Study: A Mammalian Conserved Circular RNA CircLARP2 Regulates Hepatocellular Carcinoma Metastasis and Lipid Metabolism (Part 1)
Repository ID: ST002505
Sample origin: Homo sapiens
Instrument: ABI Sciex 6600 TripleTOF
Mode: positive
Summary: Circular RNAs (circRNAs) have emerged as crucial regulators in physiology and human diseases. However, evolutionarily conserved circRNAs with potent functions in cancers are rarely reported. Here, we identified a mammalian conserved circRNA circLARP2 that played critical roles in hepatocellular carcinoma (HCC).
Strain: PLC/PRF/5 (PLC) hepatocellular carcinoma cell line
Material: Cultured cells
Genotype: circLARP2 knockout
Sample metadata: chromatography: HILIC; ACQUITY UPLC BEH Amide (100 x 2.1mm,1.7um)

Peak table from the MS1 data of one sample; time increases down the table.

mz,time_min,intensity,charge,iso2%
390.991,5.47,5.6e3,-,-
685.928,5.47,4.9e3,-,-
299.008,5.47,4.8e3,-,-
797.456,5.47,3.4e3,-,-
838.460,5.47,3.3e3,-,-
920.464,5.47,3.0e3,-,-
715.459,5.47,3.0e3,-,-
508.987,5.47,2.5e3,-,-
808.934,5.48,1.6e4,1,10
632.950,5.48,7.7e3,2,-
796.959,5.48,7.3e3,-,-
546.951,5.48,4.8e3,-,-
636.939,5.48,4.5e3,-,-
800.944,5.48,3.4e3,-,-
833.963,5.48,3.2e3,-,-
792.965,5.48,3.0e3,-,-
1013.942,5.48,2.9e3,-,-
255.097,5.48,2.9e3,-,-
592.450,5.48,2.7e3,-,-
751.961,5.48,2.6e3,-,-
205.065,5.48,2.5e3,-,-
472.934,5.48,2.5e3,-,-
891.437,5.48,2.3e3,-,-
984.923,5.48,2.2e3,-,-
742.965,5.48,2.1e3,-,-
644.932,5.49,1.8e4,1,-
265.109,5.49,1.7e4,1,-
480.924,5.49,1.0e4,1,-
250.945,5.49,8.2e3,-,-
496.953,5.49,7.9e3,-,-
550.946,5.49,7.8e3,-,-
398.923,5.49,7.4e3,-,-
578.956,5.49,6.1e3,-,-
316.920,5.49,6.0e3,-,-
767.931,5.49,5.0e3,-,-
521.929,5.49,3.8e3,-,-
123.054,5.49,3.7e3,-,-
282.976,5.49,3.6e3,-,-
710.956,5.49,3.4e3,-,-
931.933,5.49,3.3e3,-,-
